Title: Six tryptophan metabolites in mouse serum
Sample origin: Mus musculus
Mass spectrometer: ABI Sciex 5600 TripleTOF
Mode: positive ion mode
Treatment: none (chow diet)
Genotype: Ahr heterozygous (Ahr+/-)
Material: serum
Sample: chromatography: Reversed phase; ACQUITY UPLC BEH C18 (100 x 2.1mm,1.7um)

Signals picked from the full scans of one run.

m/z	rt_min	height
975.9107	10.49	1.1e3
974.9156	10.49	1.0e3
977.0164	10.49	8.2e2
875.5231	10.49	7.9e2
975.8029	10.49	7.8e2
981.6835	10.49	7.4e2
980.2404	10.49	6.7e2
978.6896	10.49	6.7e2
980.3514	10.49	6.5e2
978.7947	10.49	6.3e2
877.8274	10.49	6.0e2
978.4785	10.49	5.7e2
875.4299	10.49	5.2e2
875.3240	10.49	4.6e2
982.2437	10.49	4.5e2
977.3532	10.49	4.4e2
981.8968	10.49	3.4e2
985.1207	10.49	3.4e2
355.2075	10.49	3.1e2
982.7901	10.49	2.7e2
229.1438	10.53	7.6e2
419.2418	10.53	6.6e2
966.2472	10.53	5.8e2
565.3537	10.53	5.5e2
253.1408	10.53	4.7e2
815.4893	10.53	4.5e2
967.0289	10.53	3.0e2
387.2004	10.58	1.4e3
980.1248	10.58	4.6e2
980.4655	10.58	2.7e2
983.1344	10.58	2.2e2
974.3506	10.62	1.7e3
973.5839	10.62	1.5e3
973.4715	10.62	1.5e3
973.3597	10.62	1.3e3
973.6947	10.62	1.1e3
973.8029	10.62	1.1e3
974.2405	10.62	1.1e3
971.8117	10.62	8.6e2
974.1315	10.62	8.3e2
966.8071	10.62	6.1e2
979.3600	10.62	6.0e2
966.3544	10.62	5.6e2
812.4192	10.62	4.6e2
978.3487	10.62	3.3e2
986.1359	10.62	2.6e2
877.4205	10.66	3.5e2
349.0905	10.71	1.3e3
383.2039	10.71	8.1e2
609.3795	10.71	6.7e2
303.1836	10.71	4.9e2
343.2112	10.71	2.0e2
296.2292	10.75	1.6e3
353.1925	10.75	5.4e2
427.2311	10.75	3.0e2
124.0858	10.75	2.7e2
697.4291	10.79	7.8e2
653.4095	10.79	6.6e2
335.2197	10.79	3.5e2
233.1139	10.79	3.1e2
269.1363	10.79	2.7e2
98.9603	10.79	1.4e2
500.3004	10.84	1.8e3
341.1936	10.84	1.7e3
482.8037	10.84	2.9e2
307.1517	10.84	1.7e2
56.0110	10.84	1.4e2
357.2775	10.88	6.8e2
53.0130	10.88	1.3e2
357.1895	10.97	7.4e2
504.8164	10.97	2.6e2
195.1383	10.97	2.6e2
267.1562	10.97	2.1e2
667.3854	10.97	2.0e2
61.0394	10.97	1.6e2
551.1987	11.01	1.5e3
572.2155	11.01	1.4e3
542.7538	11.01	1.3e3
280.1102	11.01	1.2e3
552.2022	11.01	9.1e2
828.8943	11.01	9.0e2
427.1920	11.01	8.3e2
279.1097	11.01	7.3e2
533.7475	11.01	7.0e2
281.1090	11.01	7.0e2
535.2704	11.01	6.9e2
287.6115	11.01	6.7e2
276.1028	11.01	5.9e2
741.4567	11.01	5.4e2
553.7441	11.01	5.3e2
545.7234	11.01	4.9e2
526.5141	11.01	4.6e2
807.4208	11.01	4.6e2
389.2674	11.01	4.3e2
812.3944	11.01	4.2e2
413.2647	11.01	3.8e2
627.1664	11.01	3.8e2
817.9067	11.01	3.5e2
576.2354	11.01	3.2e2
486.6366	11.01	3.2e2
